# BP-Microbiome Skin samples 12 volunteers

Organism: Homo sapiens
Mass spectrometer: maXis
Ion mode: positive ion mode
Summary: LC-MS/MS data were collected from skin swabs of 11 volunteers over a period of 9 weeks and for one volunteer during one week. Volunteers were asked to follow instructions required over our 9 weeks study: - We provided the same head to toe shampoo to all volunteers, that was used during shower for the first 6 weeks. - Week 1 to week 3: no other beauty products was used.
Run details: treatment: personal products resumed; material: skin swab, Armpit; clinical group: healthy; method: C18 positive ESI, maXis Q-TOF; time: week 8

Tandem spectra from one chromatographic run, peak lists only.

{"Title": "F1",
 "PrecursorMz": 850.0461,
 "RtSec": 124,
 "productMz": [156.8614, 204.0538, 248.9192, 254.9775, 319.9289, 339.9491, 343.8748, 346.9709, 493.0053, 543.9587, 563.9715, 675.9825, 709.0896, 760.5499, 765.5800, 777.2409, 807.9944, 808.0671, 808.9955, 809.9948, 810.9739, 850.0491],
 "i": [47, 26, 32, 27, 20, 30, 23, 36, 29, 23, 25, 20, 23, 32, 28, 22, 100, 26, 37, 42, 21, 72]}

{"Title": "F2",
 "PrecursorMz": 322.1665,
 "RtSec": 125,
 "productMz": [89.0622, 112.0740, 113.0251, 115.0759, 201.1167, 209.0995, 215.0981, 222.1049, 229.0404, 243.0794, 254.0229, 260.1201, 262.0989, 263.1298, 272.1589, 273.1752, 286.0957, 296.1269, 305.1276, 312.1542, 313.1646, 322.1631],
 "i": [30, 38, 30, 30, 37, 27, 24, 21, 23, 33, 33, 33, 27, 22, 72, 44, 38, 27, 25, 18, 54, 100]}

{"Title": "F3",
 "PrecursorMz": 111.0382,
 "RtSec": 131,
 "productMz": [87.0040, 88.0240, 91.0278, 96.0083, 98.9128, 99.0115, 107.9045, 111.0389],
 "i": [70, 81, 86, 93, 21, 88, 53, 100]}

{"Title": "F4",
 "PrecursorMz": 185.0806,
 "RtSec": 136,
 "productMz": [83.8667, 109.1014, 120.0876, 123.1149, 125.0572, 132.9060, 142.0866, 153.0571, 156.0460, 161.9742, 169.1150, 185.0777],
 "i": [40, 48, 32, 15, 79, 42, 6, 35, 44, 46, 32, 100]}

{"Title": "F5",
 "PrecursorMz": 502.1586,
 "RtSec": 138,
 "productMz": [137.0655, 138.0588, 140.0655, 148.9372, 154.0928, 243.9824, 256.0549, 261.0895, 308.1249, 308.1494, 311.1192, 313.0085, 317.0768, 357.0487, 359.0725, 387.8764, 419.2231, 430.9531, 486.1353, 495.4895, 500.2756],
 "i": [57, 75, 59, 24, 78, 26, 56, 18, 50, 26, 68, 100, 43, 51, 66, 60, 75, 59, 100, 24, 63]}

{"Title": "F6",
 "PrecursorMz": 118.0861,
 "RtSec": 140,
 "productMz": [116.8829, 116.9646, 118.0881, 118.1608],
 "i": [17, 20, 100, 21]}

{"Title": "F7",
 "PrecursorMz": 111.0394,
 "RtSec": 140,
 "productMz": [87.0049, 88.0278, 89.0003, 90.9918, 96.0097, 97.0289, 97.0494, 98.9445, 99.0137, 99.0513, 100.0331],
 "i": [49, 40, 30, 16, 100, 48, 39, 19, 50, 42, 37]}

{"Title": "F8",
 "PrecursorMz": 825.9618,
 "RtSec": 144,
 "productMz": [258.1426, 262.9300, 265.0003, 266.8870, 267.1696, 342.0747, 358.8953, 384.2048, 452.5441, 525.9041, 532.0078, 575.2090, 576.0865, 631.6542, 635.2917, 693.9763, 716.9354, 801.6884, 809.2203, 812.1239, 821.9883, 825.9641],
 "i": [37, 25, 28, 24, 33, 25, 25, 24, 31, 25, 28, 26, 28, 27, 21, 29, 24, 30, 23, 28, 22, 100]}

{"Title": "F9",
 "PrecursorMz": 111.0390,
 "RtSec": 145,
 "productMz": [88.0221, 92.9899, 98.9602, 98.9820, 99.0150, 102.1095, 108.0139],
 "i": [76, 19, 44, 52, 100, 29, 18]}

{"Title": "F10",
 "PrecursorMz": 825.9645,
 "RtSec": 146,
 "productMz": [136.0711, 154.0927, 156.0757, 228.9111, 259.0504, 319.9360, 337.9031, 358.8876, 380.2715, 383.2000, 407.0367, 423.2006, 437.1236, 489.1156, 503.0848, 583.9235, 602.1105, 629.0536, 630.1011, 657.1214, 665.7668, 825.9666],
 "i": [20, 21, 21, 21, 21, 21, 17, 22, 22, 20, 18, 21, 21, 19, 19, 20, 24, 17, 21, 19, 24, 100]}

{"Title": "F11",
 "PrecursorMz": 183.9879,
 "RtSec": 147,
 "productMz": [95.0504, 95.0834, 97.9688, 113.9606, 119.0527, 119.9568, 125.9833, 130.9673, 136.9584, 141.9577, 142.9622, 143.9957, 153.0580, 156.1427, 159.9686, 160.9737, 161.9665, 172.9443, 177.9842, 179.1451],
 "i": [23, 20, 26, 68, 29, 19, 20, 26, 26, 100, 9, 35, 28, 39, 81, 23, 39, 18, 38, 3]}

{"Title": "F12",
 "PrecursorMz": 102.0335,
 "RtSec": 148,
 "productMz": [79.0179, 80.0213, 88.0211, 92.0206, 97.0270, 98.0232],
 "i": [48, 10, 100, 14, 46, 13]}

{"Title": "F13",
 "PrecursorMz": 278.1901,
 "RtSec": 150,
 "productMz": [141.0860, 154.0928, 175.0737, 181.0607, 220.0773, 232.1468, 233.1305, 243.1695, 255.9499, 258.7435, 261.0927, 262.2407, 278.1932],
 "i": [84, 74, 86, 66, 57, 43, 100, 74, 76, 53, 60, 45, 93]}

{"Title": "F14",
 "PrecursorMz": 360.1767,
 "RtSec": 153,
 "productMz": [105.0299, 163.0755, 164.0807, 173.0749, 182.1213, 193.0490, 209.0419, 217.0763, 231.0574, 231.8861, 253.0036, 255.8669, 298.8814, 305.1378, 310.1412, 313.1030, 331.2221, 333.7828, 342.0744, 342.1001, 343.1046, 358.2400],
 "i": [53, 100, 47, 43, 36, 28, 46, 25, 45, 34, 45, 25, 45, 42, 28, 34, 63, 28, 38, 41, 34, 28]}

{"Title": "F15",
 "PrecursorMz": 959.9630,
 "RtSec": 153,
 "productMz": [203.1375, 335.9109, 437.0278, 472.0589, 509.9836, 541.0322, 553.0604, 559.9306, 573.0793, 577.1697, 598.1316, 603.5794, 671.1786, 675.0364, 697.6645, 747.1555, 769.9256, 832.1066, 906.7366, 955.4047, 957.9684, 959.9589],
 "i": [41, 32, 37, 34, 45, 34, 33, 45, 33, 34, 42, 67, 39, 47, 34, 39, 36, 33, 53, 34, 45, 100]}

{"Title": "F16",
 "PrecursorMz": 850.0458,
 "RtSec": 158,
 "productMz": [173.0724, 245.0079, 245.9267, 247.9541, 250.9116, 285.0409, 292.0272, 319.9267, 328.0549, 398.9993, 462.0278, 523.9409, 584.9664, 636.9459, 675.9712, 675.9978, 746.4876, 791.1804, 807.9993, 810.0024, 810.9966, 850.0463],
 "i": [30, 33, 30, 52, 29, 30, 30, 38, 56, 40, 32, 29, 38, 31, 31, 49, 33, 36, 46, 32, 39, 100]}

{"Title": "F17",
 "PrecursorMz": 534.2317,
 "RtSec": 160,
 "productMz": [122.0363, 137.0600, 151.0846, 167.0788, 179.0696, 193.0795, 200.9449, 212.0796, 253.0796, 255.0060, 271.0633, 271.0919, 272.1051, 285.1046, 303.1237, 315.1213, 325.2668, 333.0461, 339.1249, 466.8044, 481.1747, 532.2919],
 "i": [37, 79, 26, 26, 56, 32, 38, 34, 30, 28, 36, 29, 37, 28, 36, 100, 28, 31, 30, 30, 49, 60]}

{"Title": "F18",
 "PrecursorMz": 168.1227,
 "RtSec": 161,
 "productMz": [102.9731, 107.0492, 126.9334, 133.0297, 144.9562, 146.8990, 146.9785, 151.0992],
 "i": [32, 51, 72, 46, 42, 5, 16, 100]}

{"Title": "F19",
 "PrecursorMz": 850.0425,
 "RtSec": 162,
 "productMz": [227.9316, 248.9192, 276.9038, 288.9710, 330.9669, 372.9800, 443.1332, 460.9943, 503.9903, 504.1644, 595.6451, 627.7181, 655.0438, 675.9668, 681.1140, 801.1253, 807.9918, 808.9911, 809.0367, 824.2636, 847.4246, 850.0390],
 "i": [23, 25, 17, 21, 20, 18, 17, 18, 17, 17, 18, 16, 21, 20, 17, 29, 100, 26, 20, 26, 16, 22]}

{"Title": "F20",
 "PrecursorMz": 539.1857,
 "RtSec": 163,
 "productMz": [95.0067, 137.0701, 175.0350, 181.0847, 220.1450, 293.0965, 303.0788, 319.1258, 347.1599, 357.0935, 358.8650, 378.1307, 383.2039, 453.1996, 483.2115, 498.4983, 508.4855, 509.9838, 521.2324, 523.1358, 533.9902, 539.1862],
 "i": [22, 24, 38, 17, 17, 16, 14, 21, 17, 15, 17, 28, 19, 17, 18, 27, 27, 14, 17, 16, 16, 100]}

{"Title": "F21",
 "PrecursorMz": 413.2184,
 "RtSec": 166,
 "productMz": [84.0807, 100.0390, 102.0894, 109.0619, 161.0066, 166.0859, 201.1213, 247.0692, 249.0668, 249.1107, 254.1054, 262.0862, 265.1039, 298.1708, 311.9296, 313.1612, 326.1064, 343.1071, 365.1666, 388.2209, 395.2875, 413.2176],
 "i": [32, 46, 34, 41, 37, 46, 37, 32, 32, 34, 48, 41, 32, 34, 34, 100, 36, 30, 33, 30, 40, 88]}

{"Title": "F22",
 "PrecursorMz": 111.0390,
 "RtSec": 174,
 "productMz": [81.8976, 96.0064, 99.0149, 101.9107, 109.0287, 111.0368],
 "i": [7, 77, 100, 40, 66, 63]}

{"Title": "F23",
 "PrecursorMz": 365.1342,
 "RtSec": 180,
 "productMz": [89.0547, 97.0631, 152.1102, 162.0652, 163.0029, 163.1121, 167.0646, 167.0865, 197.0806, 233.0289, 257.0450, 266.0822, 267.1599, 271.1387, 271.1616, 276.1271, 309.1760, 317.9622, 332.1544, 345.1553, 347.3304, 365.1299],
 "i": [45, 40, 48, 50, 44, 51, 100, 43, 47, 46, 46, 65, 48, 62, 45, 42, 44, 47, 46, 43, 50, 73]}

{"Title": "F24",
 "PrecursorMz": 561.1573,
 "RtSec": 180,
 "productMz": [93.8969, 189.1607, 208.0775, 224.9284, 231.0612, 315.0339, 320.1922, 357.9769, 362.1640, 405.0179, 409.8733, 439.1876, 469.1742, 476.7441, 503.1607, 511.1339, 515.1687, 527.1813, 531.1461, 543.0552, 559.1646, 561.1526],
 "i": [50, 24, 33, 25, 35, 28, 37, 33, 28, 28, 21, 21, 24, 22, 29, 33, 23, 32, 37, 27, 37, 100]}

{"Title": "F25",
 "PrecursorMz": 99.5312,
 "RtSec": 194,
 "productMz": [90.5258, 97.0102, 99.5306],
 "i": [34, 47, 100]}

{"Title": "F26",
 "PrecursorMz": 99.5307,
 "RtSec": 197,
 "productMz": [79.0171, 87.0068, 88.0228, 97.0298],
 "i": [46, 45, 100, 89]}

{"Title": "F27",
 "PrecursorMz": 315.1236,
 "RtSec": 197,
 "productMz": [107.0509, 129.0926, 133.0678, 133.1031, 134.0635, 149.0618, 150.0650, 191.1013, 192.1030, 237.0396, 237.0702, 239.1069, 261.0958, 262.0410, 267.0819, 271.2434, 272.1019, 282.1685, 287.0380, 297.0424, 297.1622, 299.1532],
 "i": [51, 68, 100, 31, 56, 50, 52, 58, 56, 49, 31, 65, 46, 59, 52, 37, 43, 42, 59, 46, 33, 58]}

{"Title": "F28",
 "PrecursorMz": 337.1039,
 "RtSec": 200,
 "productMz": [103.0518, 113.1330, 163.0232, 191.1041, 195.1041, 212.0014, 227.1310, 280.1286, 283.1512, 301.1717, 303.1637, 303.1931, 303.3073, 313.8495, 314.1524, 318.2068, 319.1223, 319.2855, 321.3192, 335.1464, 335.1772, 337.1075],
 "i": [19, 27, 10, 20, 24, 25, 18, 3, 22, 20, 33, 21, 19, 16, 28, 20, 21, 22, 27, 24, 49, 100]}

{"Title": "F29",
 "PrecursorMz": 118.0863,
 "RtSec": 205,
 "productMz": [96.0220, 118.0863],
 "i": [12, 100]}

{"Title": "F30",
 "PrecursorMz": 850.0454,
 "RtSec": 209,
 "productMz": [175.9823, 183.0670, 219.0639, 248.9225, 299.9240, 303.0824, 308.0620, 402.9962, 431.9770, 449.0915, 549.0943, 583.9911, 586.9300, 609.1212, 619.9727, 675.9878, 808.0054, 809.0352, 819.0388, 822.2278, 848.0444, 850.0512],
 "i": [39, 48, 34, 34, 39, 41, 43, 55, 33, 39, 45, 34, 43, 42, 37, 39, 100, 51, 34, 35, 34, 47]}

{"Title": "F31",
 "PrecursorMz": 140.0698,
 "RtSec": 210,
 "productMz": [84.9634, 98.9845, 99.9535, 102.9673, 103.9700, 116.9646, 120.9787, 140.0709],
 "i": [61, 41, 51, 94, 35, 36, 29, 100]}

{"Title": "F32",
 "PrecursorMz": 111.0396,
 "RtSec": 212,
 "productMz": [79.0197, 87.9886, 91.0240, 96.0084, 98.8911, 99.0140, 106.0315, 109.0453],
 "i": [75, 75, 65, 84, 43, 100, 82, 63]}

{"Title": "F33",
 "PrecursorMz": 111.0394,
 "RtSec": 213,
 "productMz": [77.9963, 79.0197, 87.0030, 88.0221, 90.0027, 97.0277, 99.0119, 100.0330, 109.0403],
 "i": [42, 47, 48, 48, 12, 50, 100, 45, 68]}

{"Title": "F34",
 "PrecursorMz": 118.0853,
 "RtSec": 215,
 "productMz": [110.8755, 118.0862],
 "i": [7, 100]}

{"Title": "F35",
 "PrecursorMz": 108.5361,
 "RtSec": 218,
 "productMz": [92.9171, 96.5858, 98.5130, 99.5346, 99.8900],
 "i": [8, 10, 100, 15, 13]}

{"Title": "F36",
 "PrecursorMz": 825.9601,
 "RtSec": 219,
 "productMz": [135.0527, 166.0781, 167.0710, 197.0414, 228.9111, 255.9148, 263.9075, 307.0857, 337.1108, 381.2179, 453.9363, 467.2556, 469.9451, 487.1567, 518.9974, 581.9221, 601.9106, 648.2794, 695.1992, 766.3723, 795.7329, 825.9695],
 "i": [43, 28, 25, 24, 26, 25, 24, 29, 24, 31, 23, 24, 23, 28, 26, 26, 24, 28, 27, 26, 25, 100]}

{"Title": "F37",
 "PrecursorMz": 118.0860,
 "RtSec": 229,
 "productMz": [110.3404, 118.0860],
 "i": [8, 100]}

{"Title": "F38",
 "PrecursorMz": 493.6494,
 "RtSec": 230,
 "productMz": [83.0240, 118.0852, 133.0893, 162.0222, 165.0882, 177.1101, 213.1143, 225.0863, 256.9812, 265.1588, 276.1502, 296.6896, 359.1099, 396.3335, 426.3021, 448.1734, 451.1241, 459.2290, 459.2588, 460.2477, 482.2986, 491.2370],
 "i": [89, 77, 77, 82, 77, 68, 65, 89, 68, 80, 100, 80, 88, 78, 82, 85, 73, 69, 68, 91, 77, 76]}

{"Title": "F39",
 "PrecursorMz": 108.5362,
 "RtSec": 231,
 "productMz": [87.0049, 88.0259, 98.5119],
 "i": [49, 31, 100]}

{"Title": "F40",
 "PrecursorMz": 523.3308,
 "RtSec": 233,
 "productMz": [102.0633, 133.0882, 175.0763, 177.1142, 217.0794, 221.1372, 256.1661, 259.0920, 265.1038, 266.9227, 287.1829, 300.1856, 307.8422, 349.1889, 371.2392, 430.2062, 433.1056, 491.3208, 498.9276, 507.5133, 517.9971, 521.2325],
 "i": [43, 100, 42, 42, 46, 45, 54, 50, 50, 82, 71, 47, 63, 54, 47, 41, 66, 62, 45, 67, 42, 53]}

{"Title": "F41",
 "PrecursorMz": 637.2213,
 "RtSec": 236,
 "productMz": [177.0546, 209.0335, 233.0715, 287.0886, 320.1602, 323.1908, 324.1600, 326.1818, 337.1072, 368.8568, 411.1340, 412.1019, 418.1612, 440.1363, 441.1437, 492.8643, 510.2444, 520.0850, 610.7119, 622.2169, 634.2549, 637.2228],
 "i": [27, 25, 28, 20, 23, 22, 28, 34, 21, 27, 22, 25, 24, 50, 41, 24, 20, 39, 27, 23, 21, 100]}

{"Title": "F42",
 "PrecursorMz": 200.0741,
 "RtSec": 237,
 "productMz": [91.0536, 109.0640, 124.0518, 155.0148, 156.1353, 159.9439, 177.9841, 181.0874, 182.1161, 183.1074, 183.1397, 200.0763],
 "i": [97, 47, 34, 100, 43, 25, 89, 31, 27, 39, 36, 87]}

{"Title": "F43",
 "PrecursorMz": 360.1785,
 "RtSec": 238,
 "productMz": [83.0494, 110.0670, 114.8650, 147.0798, 161.1000, 163.0736, 164.0802, 165.1215, 183.0886, 199.0782, 199.1540, 209.1572, 216.9828, 237.1499, 247.0880, 249.1452, 278.0498, 283.2684, 287.7526, 308.2086, 331.2204, 344.2143],
 "i": [33, 56, 35, 55, 57, 100, 64, 50, 32, 67, 48, 55, 49, 48, 44, 32, 35, 30, 30, 43, 36, 31]}

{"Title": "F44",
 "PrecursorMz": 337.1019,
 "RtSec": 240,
 "productMz": [122.0781, 203.1802, 221.9124, 223.1401, 232.9561, 251.1543, 265.0326, 277.0859, 280.8212, 281.2644, 283.1010, 293.0236, 293.1427, 297.1316, 311.0805, 317.1333, 318.8881, 319.0407, 319.2716, 321.1284, 335.1829, 337.1062],
 "i": [57, 28, 61, 63, 45, 49, 38, 37, 19, 21, 36, 33, 32, 28, 34, 50, 20, 41, 34, 32, 23, 100]}

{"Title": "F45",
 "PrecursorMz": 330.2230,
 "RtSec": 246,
 "productMz": [125.1346, 147.0725, 149.0599, 149.0827, 150.0625, 151.1603, 158.0913, 173.0515, 174.0991, 182.1563, 185.1709, 192.1801, 211.1339, 215.1360, 246.1918, 251.1644, 260.7297, 261.1793, 287.8941, 295.1200, 295.1994, 313.1419],
 "i": [33, 25, 100, 32, 37, 28, 35, 26, 26, 24, 32, 25, 26, 23, 24, 45, 26, 31, 25, 22, 33, 23]}

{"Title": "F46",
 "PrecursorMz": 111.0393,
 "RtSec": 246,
 "productMz": [90.5243, 97.0278, 98.5116, 99.3601, 99.5314, 100.0390, 100.1961, 108.5394, 108.9996],
 "i": [45, 45, 52, 34, 100, 67, 24, 38, 4]}

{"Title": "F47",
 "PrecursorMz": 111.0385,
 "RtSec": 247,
 "productMz": [87.0012, 88.0244, 96.0122, 99.0097, 109.0183],
 "i": [17, 74, 57, 100, 46]}

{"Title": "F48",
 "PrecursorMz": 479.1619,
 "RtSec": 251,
 "productMz": [136.9235, 143.1025, 154.9329, 173.1509, 189.1251, 227.1250, 254.2058, 260.0593, 271.2057, 283.1679, 302.1659, 345.1369, 345.1763, 363.1804, 425.1208, 443.1461, 443.2632, 444.1572, 458.1647, 459.1295, 461.1489, 479.1588],
 "i": [40, 43, 43, 42, 40, 42, 60, 40, 94, 37, 38, 37, 60, 34, 59, 96, 43, 35, 36, 49, 49, 100]}

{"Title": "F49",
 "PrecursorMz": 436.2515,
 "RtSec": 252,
 "productMz": [89.0566, 97.0984, 117.0721, 125.0591, 179.0600, 189.1208, 191.0657, 214.1110, 223.0303, 231.1197, 231.1574, 245.1399, 296.0532, 302.1902, 309.1761, 319.1970, 383.2508, 391.1799, 401.2173, 402.2302, 403.1998, 419.2311],
 "i": [43, 35, 36, 60, 43, 49, 50, 40, 41, 78, 47, 40, 54, 53, 36, 47, 37, 44, 100, 46, 40, 45]}

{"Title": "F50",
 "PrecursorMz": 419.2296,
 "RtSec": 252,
 "productMz": [133.0871, 157.0883, 165.0959, 171.1036, 171.1349, 173.1301, 176.0984, 213.1144, 245.1481, 255.1522, 261.1087, 283.1412, 311.1857, 330.1034, 350.8902, 366.7219, 385.2615, 393.7121, 401.2303, 402.2128, 417.2634, 419.2335],
 "i": [27, 39, 31, 32, 28, 35, 33, 100, 36, 42, 27, 32, 36, 30, 34, 43, 31, 37, 36, 30, 31, 52]}

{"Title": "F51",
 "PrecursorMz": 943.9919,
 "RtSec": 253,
 "productMz": [131.0492, 137.0562, 177.0970, 216.0935, 272.1019, 296.8643, 300.1753, 316.9598, 324.1099, 330.1142, 338.1190, 355.0118, 384.0294, 386.1711, 431.2831, 435.2223, 449.2473, 459.5061, 629.2134, 681.2232, 725.4076, 943.9935],
 "i": [22, 18, 19, 20, 20, 23, 20, 17, 18, 17, 17, 17, 15, 15, 23, 15, 21, 19, 21, 17, 16, 100]}

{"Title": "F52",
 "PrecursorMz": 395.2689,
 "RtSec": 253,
 "productMz": [97.0650, 111.0494, 118.0855, 123.0795, 141.0907, 146.1074, 197.0945, 203.1434, 216.1315, 267.1696, 271.0961, 296.2892, 337.0999, 337.9217, 344.2327, 349.1073, 353.1714, 360.2191, 363.2809, 372.2396, 393.2152, 393.2552],
 "i": [36, 43, 100, 50, 34, 29, 38, 29, 22, 24, 26, 28, 25, 4, 42, 39, 25, 40, 29, 32, 27, 31]}

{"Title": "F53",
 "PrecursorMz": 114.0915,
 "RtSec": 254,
 "productMz": [94.5008, 114.0908],
 "i": [45, 100]}

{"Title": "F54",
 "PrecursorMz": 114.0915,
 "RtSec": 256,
 "productMz": [96.3729, 100.3733, 114.0930],
 "i": [29, 29, 100]}

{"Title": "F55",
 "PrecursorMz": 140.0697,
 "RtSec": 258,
 "productMz": [82.1082, 84.9643, 86.9567, 102.9690, 116.9624, 122.9781, 140.0661],
 "i": [32, 74, 54, 49, 54, 45, 100]}

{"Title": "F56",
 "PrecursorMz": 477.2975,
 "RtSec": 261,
 "productMz": [116.0162, 136.0874, 143.1073, 144.0148, 161.1378, 162.0215, 162.0500, 165.1674, 173.1405, 179.0453, 181.0446, 189.1634, 197.1559, 232.9956, 267.0787, 351.2239, 429.1719, 459.2825, 460.2841, 463.1653, 475.2964, 477.2964],
 "i": [58, 30, 34, 39, 32, 58, 41, 33, 41, 57, 32, 34, 34, 36, 34, 30, 34, 33, 42, 38, 54, 100]}

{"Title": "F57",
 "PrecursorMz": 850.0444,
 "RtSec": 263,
 "productMz": [181.0579, 199.1510, 265.0940, 319.9324, 330.0670, 455.2289, 505.0843, 518.3091, 521.2642, 522.1677, 553.0466, 563.9741, 567.1558, 641.2226, 643.3386, 651.1270, 729.3102, 807.9993, 810.0117, 815.3615, 830.3760, 850.0402],
 "i": [26, 29, 29, 47, 26, 33, 25, 30, 28, 26, 26, 29, 25, 32, 25, 25, 39, 100, 42, 27, 25, 68]}

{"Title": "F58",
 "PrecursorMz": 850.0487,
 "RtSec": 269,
 "productMz": [227.9557, 234.0680, 282.1787, 321.1178, 328.9595, 348.9588, 362.9439, 371.1014, 431.9564, 454.2416, 454.9028, 458.1308, 548.6473, 563.9625, 675.9878, 693.9946, 745.4402, 760.1339, 791.2424, 807.9944, 808.0539, 850.0581],
 "i": [43, 35, 35, 34, 39, 36, 39, 38, 37, 37, 35, 35, 37, 56, 37, 36, 43, 35, 35, 100, 55, 47]}

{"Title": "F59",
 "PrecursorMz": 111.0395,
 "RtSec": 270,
 "productMz": [79.0215, 87.0046, 88.0212, 89.1110, 97.0279],
 "i": [96, 76, 100, 26, 90]}

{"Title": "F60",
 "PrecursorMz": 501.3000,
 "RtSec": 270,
 "productMz": [95.0137, 117.0549, 133.0665, 146.0594, 166.1654, 179.0505, 197.1421, 210.1214, 213.1609, 264.2437, 307.0894, 346.0203, 353.2425, 368.1930, 447.1727, 462.9858, 463.2896, 464.2729, 467.7589, 482.2838, 499.2860, 501.3012],
 "i": [66, 72, 57, 47, 46, 61, 51, 42, 48, 50, 49, 45, 42, 48, 50, 53, 44, 54, 45, 100, 75, 63]}
